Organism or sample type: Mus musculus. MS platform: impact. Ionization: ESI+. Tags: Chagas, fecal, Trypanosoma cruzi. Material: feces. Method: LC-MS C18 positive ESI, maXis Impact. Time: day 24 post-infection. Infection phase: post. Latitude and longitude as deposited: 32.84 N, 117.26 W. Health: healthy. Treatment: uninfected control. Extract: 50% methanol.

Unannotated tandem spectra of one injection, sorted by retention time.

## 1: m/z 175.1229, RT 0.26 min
| idx | peak_mz | Height % |
| --- | --- | --- |
| 1 | 175.123 | 6 |
| 2 | 159.078 | 4 |
| 3 | 158.097 | 3 |
| 4 | 130.102 | 27 |
| 5 | 116.075 | 9 |
| 6 | 115.091 | 2 |
| 7 | 113.076 | 13 |
| 8 | 98.066 | 6 |
| 9 | 84.086 | 3 |
| 10 | 71.074 | 3 |
| 11 | 70.071 | 100 |
| 12 | 60.062 | 2 |

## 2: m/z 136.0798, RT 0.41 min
| idx | peak_mz | Height % |
| --- | --- | --- |
| 1 | 134.065 | 5 |
| 2 | 121.044 | 53 |
| 3 | 120.039 | 4 |
| 4 | 119.040 | 76 |
| 5 | 118.070 | 6 |
| 6 | 117.062 | 8 |
| 7 | 110.079 | 4 |
| 8 | 110.040 | 49 |
| 9 | 109.056 | 3 |
| 10 | 107.054 | 58 |
| 11 | 105.049 | 7 |
| 12 | 95.065 | 7 |
| 13 | 94.047 | 10 |
| 14 | 93.050 | 100 |
| 15 | 92.029 | 11 |
| 16 | 91.059 | 83 |
| 17 | 83.065 | 6 |
| 18 | 82.044 | 5 |
| 19 | 79.060 | 3 |
| 20 | 77.046 | 3 |
| 21 | 68.055 | 3 |
| 22 | 66.041 | 8 |

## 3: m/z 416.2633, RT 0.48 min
| idx | peak_mz | Height % |
| --- | --- | --- |
| 1 | 322.193 | 5 |
| 2 | 321.189 | 20 |
| 3 | 319.156 | 6 |
| 4 | 306.089 | 3 |
| 5 | 305.179 | 11 |
| 6 | 304.182 | 25 |
| 7 | 303.180 | 100 |
| 8 | 288.079 | 3 |
| 9 | 287.167 | 5 |
| 10 | 287.115 | 2 |
| 11 | 286.167 | 10 |
| 12 | 285.169 | 31 |
| 13 | 276.186 | 4 |
| 14 | 275.186 | 15 |
| 15 | 268.146 | 2 |
| 16 | 267.158 | 4 |
| 17 | 258.159 | 4 |
| 18 | 257.175 | 7 |
| 19 | 239.166 | 4 |
| 20 | 224.084 | 3 |
| 21 | 208.105 | 4 |
| 22 | 207.120 | 3 |
| 23 | 193.007 | 3 |
| 24 | 191.082 | 2 |
| 25 | 190.096 | 4 |
| 26 | 189.113 | 2 |
| 27 | 174.994 | 4 |
| 28 | 172.085 | 9 |
| 29 | 156.985 | 2 |
| 30 | 132.107 | 11 |
| 31 | 86.102 | 10 |

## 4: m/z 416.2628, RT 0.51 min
| idx | peak_mz | Height % |
| --- | --- | --- |
| 1 | 337.169 | 2 |
| 2 | 323.186 | 4 |
| 3 | 322.191 | 5 |
| 4 | 321.189 | 20 |
| 5 | 319.158 | 4 |
| 6 | 306.090 | 4 |
| 7 | 305.177 | 15 |
| 8 | 305.140 | 4 |
| 9 | 304.182 | 29 |
| 10 | 303.179 | 100 |
| 11 | 288.080 | 3 |
| 12 | 287.165 | 6 |
| 13 | 286.167 | 14 |
| 14 | 285.169 | 34 |
| 15 | 276.185 | 5 |
| 16 | 275.184 | 13 |
| 17 | 273.166 | 2 |
| 18 | 267.156 | 3 |
| 19 | 259.159 | 2 |
| 20 | 258.159 | 3 |
| 21 | 257.174 | 5 |
| 22 | 239.164 | 4 |
| 23 | 224.083 | 4 |
| 24 | 208.105 | 3 |
| 25 | 207.122 | 3 |
| 26 | 206.071 | 3 |
| 27 | 193.006 | 3 |
| 28 | 190.097 | 5 |
| 29 | 174.995 | 4 |
| 30 | 172.085 | 11 |
| 31 | 165.058 | 3 |
| 32 | 154.074 | 3 |
| 33 | 147.116 | 2 |
| 34 | 136.078 | 2 |
| 35 | 132.106 | 6 |
| 36 | 86.102 | 14 |

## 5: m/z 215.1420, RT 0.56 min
| idx | peak_mz | Height % |
| --- | --- | --- |
| 1 | 213.126 | 7 |
| 2 | 203.053 | 23 |
| 3 | 193.004 | 6 |
| 4 | 189.046 | 8 |
| 5 | 185.047 | 10 |
| 6 | 178.081 | 8 |
| 7 | 172.089 | 8 |
| 8 | 171.055 | 6 |
| 9 | 167.029 | 9 |
| 10 | 161.032 | 7 |
| 11 | 160.964 | 8 |
| 12 | 160.066 | 7 |
| 13 | 159.054 | 7 |
| 14 | 158.931 | 7 |
| 15 | 158.051 | 10 |
| 16 | 148.043 | 7 |
| 17 | 145.037 | 11 |
| 18 | 144.036 | 12 |
| 19 | 142.037 | 14 |
| 20 | 142.021 | 9 |
| 21 | 140.042 | 7 |
| 22 | 132.106 | 23 |
| 23 | 130.090 | 15 |
| 24 | 129.109 | 20 |
| 25 | 123.022 | 6 |
| 26 | 119.023 | 9 |
| 27 | 116.075 | 49 |
| 28 | 110.075 | 14 |
| 29 | 102.976 | 10 |
| 30 | 95.064 | 6 |
| 31 | 86.998 | 6 |
| 32 | 86.103 | 34 |
| 33 | 84.965 | 63 |
| 34 | 84.086 | 38 |
| 35 | 74.065 | 6 |
| 36 | 70.072 | 100 |

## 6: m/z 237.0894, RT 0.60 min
| idx | peak_mz | Height % |
| --- | --- | --- |
| 1 | 234.960 | 4 |
| 2 | 207.019 | 3 |
| 3 | 205.053 | 6 |
| 4 | 204.056 | 8 |
| 5 | 203.053 | 27 |
| 6 | 195.034 | 5 |
| 7 | 186.046 | 4 |
| 8 | 185.044 | 9 |
| 9 | 184.016 | 4 |
| 10 | 177.026 | 4 |
| 11 | 173.035 | 4 |
| 12 | 170.037 | 3 |
| 13 | 169.035 | 3 |
| 14 | 167.033 | 7 |
| 15 | 154.992 | 3 |
| 16 | 150.059 | 4 |
| 17 | 149.022 | 3 |
| 18 | 148.046 | 3 |
| 19 | 147.069 | 8 |
| 20 | 146.065 | 100 |
| 21 | 136.080 | 14 |
| 22 | 132.046 | 5 |
| 23 | 130.091 | 8 |
| 24 | 130.070 | 4 |
| 25 | 129.108 | 5 |
| 26 | 128.054 | 23 |
| 27 | 119.054 | 4 |
| 28 | 118.072 | 3 |
| 29 | 110.076 | 17 |
| 30 | 98.980 | 8 |
| 31 | 91.058 | 5 |
| 32 | 86.102 | 5 |
| 33 | 84.965 | 6 |
| 34 | 84.086 | 15 |
| 35 | 84.051 | 7 |
| 36 | 70.071 | 3 |

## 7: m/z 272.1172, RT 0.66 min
| idx | peak_mz | Height % |
| --- | --- | --- |
| 1 | 270.035 | 7 |
| 2 | 193.007 | 5 |
| 3 | 175.124 | 5 |
| 4 | 173.097 | 6 |
| 5 | 173.029 | 5 |
| 6 | 171.079 | 7 |
| 7 | 166.100 | 5 |
| 8 | 166.060 | 5 |
| 9 | 161.071 | 6 |
| 10 | 154.055 | 5 |
| 11 | 153.070 | 11 |
| 12 | 146.064 | 5 |
| 13 | 145.047 | 5 |
| 14 | 139.051 | 6 |
| 15 | 138.052 | 68 |
| 16 | 137.080 | 9 |
| 17 | 137.050 | 97 |
| 18 | 136.067 | 9 |
| 19 | 134.065 | 5 |
| 20 | 130.090 | 10 |
| 21 | 129.106 | 5 |
| 22 | 119.054 | 6 |
| 23 | 116.076 | 9 |
| 24 | 114.059 | 5 |
| 25 | 111.072 | 7 |
| 26 | 110.065 | 100 |
| 27 | 109.056 | 5 |
| 28 | 106.069 | 7 |
| 29 | 102.059 | 4 |
| 30 | 98.981 | 5 |
| 31 | 97.034 | 12 |
| 32 | 92.054 | 8 |
| 33 | 85.034 | 18 |
| 34 | 84.086 | 22 |
| 35 | 81.038 | 5 |
| 36 | 70.071 | 10 |

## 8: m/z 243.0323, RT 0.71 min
| idx | peak_mz | Height % |
| --- | --- | --- |
| 1 | 238.006 | 8 |
| 2 | 236.026 | 12 |
| 3 | 226.042 | 15 |
| 4 | 219.996 | 5 |
| 5 | 218.016 | 9 |
| 6 | 209.036 | 2 |
| 7 | 208.033 | 27 |
| 8 | 207.023 | 5 |
| 9 | 200.006 | 5 |
| 10 | 199.043 | 6 |
| 11 | 190.021 | 19 |
| 12 | 189.015 | 2 |
| 13 | 188.039 | 4 |
| 14 | 185.046 | 5 |
| 15 | 172.011 | 11 |
| 16 | 163.062 | 8 |
| 17 | 162.059 | 100 |
| 18 | 144.049 | 8 |
| 19 | 135.068 | 2 |
| 20 | 134.065 | 24 |
| 21 | 133.056 | 2 |
| 22 | 116.054 | 9 |
| 23 | 106.071 | 2 |

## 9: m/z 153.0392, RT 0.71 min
| idx | peak_mz | Height % |
| --- | --- | --- |
| 1 | 151.068 | 8 |
| 2 | 144.031 | 4 |
| 3 | 136.044 | 27 |
| 4 | 135.035 | 100 |
| 5 | 134.054 | 9 |
| 6 | 133.056 | 30 |
| 7 | 132.048 | 22 |
| 8 | 131.044 | 5 |
| 9 | 128.050 | 15 |
| 10 | 128.023 | 8 |
| 11 | 123.012 | 4 |
| 12 | 122.028 | 7 |
| 13 | 118.040 | 9 |
| 14 | 116.054 | 26 |
| 15 | 115.046 | 7 |
| 16 | 110.040 | 30 |
| 17 | 109.028 | 16 |
| 18 | 108.049 | 13 |
| 19 | 107.042 | 6 |
| 20 | 105.060 | 31 |
| 21 | 105.040 | 6 |
| 22 | 105.007 | 9 |
| 23 | 104.053 | 48 |
| 24 | 103.047 | 38 |
| 25 | 100.026 | 17 |
| 26 | 92.055 | 14 |
| 27 | 89.042 | 6 |
| 28 | 88.997 | 5 |
| 29 | 87.999 | 5 |
| 30 | 86.998 | 12 |
| 31 | 82.046 | 6 |
| 32 | 80.029 | 5 |
| 33 | 79.061 | 5 |
| 34 | 68.990 | 7 |

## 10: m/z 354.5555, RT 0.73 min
| idx | peak_mz | Height % |
| --- | --- | --- |
| 1 | 280.017 | 4 |
| 2 | 262.006 | 3 |
| 3 | 256.016 | 8 |
| 4 | 254.036 | 13 |
| 5 | 243.032 | 3 |
| 6 | 239.008 | 2 |
| 7 | 238.005 | 20 |
| 8 | 236.027 | 8 |
| 9 | 230.041 | 6 |
| 10 | 226.042 | 4 |
| 11 | 221.038 | 5 |
| 12 | 219.995 | 13 |
| 13 | 218.016 | 5 |
| 14 | 209.047 | 2 |
| 15 | 208.048 | 61 |
| 16 | 201.985 | 2 |
| 17 | 200.006 | 3 |
| 18 | 199.044 | 35 |
| 19 | 194.050 | 3 |
| 20 | 190.026 | 6 |
| 21 | 185.046 | 9 |
| 22 | 181.033 | 2 |
| 23 | 172.012 | 2 |
| 24 | 163.062 | 10 |
| 25 | 162.059 | 100 |
| 26 | 144.048 | 3 |
| 27 | 134.064 | 8 |
| 28 | 132.106 | 26 |
| 29 | 86.102 | 18 |

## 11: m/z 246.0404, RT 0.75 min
| idx | peak_mz | Height % |
| --- | --- | --- |
| 1 | 238.004 | 10 |
| 2 | 236.027 | 15 |
| 3 | 227.046 | 9 |
| 4 | 226.040 | 9 |
| 5 | 225.032 | 7 |
| 6 | 219.993 | 7 |
| 7 | 218.015 | 11 |
| 8 | 209.036 | 18 |
| 9 | 208.031 | 36 |
| 10 | 201.008 | 7 |
| 11 | 191.025 | 13 |
| 12 | 190.020 | 18 |
| 13 | 188.036 | 6 |
| 14 | 184.102 | 8 |
| 15 | 172.012 | 11 |
| 16 | 164.061 | 6 |
| 17 | 163.063 | 51 |
| 18 | 162.059 | 100 |
| 19 | 159.062 | 11 |
| 20 | 144.050 | 14 |
| 21 | 135.067 | 13 |
| 22 | 134.064 | 28 |
| 23 | 130.091 | 6 |
| 24 | 129.142 | 7 |
| 25 | 129.106 | 9 |
| 26 | 127.091 | 10 |
| 27 | 123.035 | 9 |
| 28 | 117.058 | 9 |
| 29 | 116.074 | 6 |
| 30 | 116.055 | 14 |
| 31 | 112.116 | 9 |
| 32 | 86.101 | 6 |
| 33 | 84.086 | 20 |
| 34 | 84.049 | 11 |
| 35 | 72.086 | 11 |
| 36 | 70.071 | 8 |

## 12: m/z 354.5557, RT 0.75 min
| idx | peak_mz | Height % |
| --- | --- | --- |
| 1 | 280.015 | 4 |
| 2 | 256.016 | 7 |
| 3 | 254.036 | 13 |
| 4 | 243.032 | 2 |
| 5 | 238.005 | 18 |
| 6 | 236.027 | 6 |
| 7 | 230.043 | 4 |
| 8 | 226.042 | 4 |
| 9 | 221.038 | 4 |
| 10 | 219.995 | 12 |
| 11 | 218.016 | 3 |
| 12 | 208.048 | 58 |
| 13 | 201.984 | 3 |
| 14 | 200.005 | 3 |
| 15 | 199.043 | 32 |
| 16 | 194.051 | 4 |
| 17 | 190.024 | 5 |
| 18 | 185.046 | 7 |
| 19 | 172.011 | 2 |
| 20 | 163.062 | 10 |
| 21 | 162.059 | 100 |
| 22 | 144.049 | 3 |
| 23 | 134.064 | 8 |
| 24 | 132.106 | 21 |
| 25 | 86.102 | 19 |
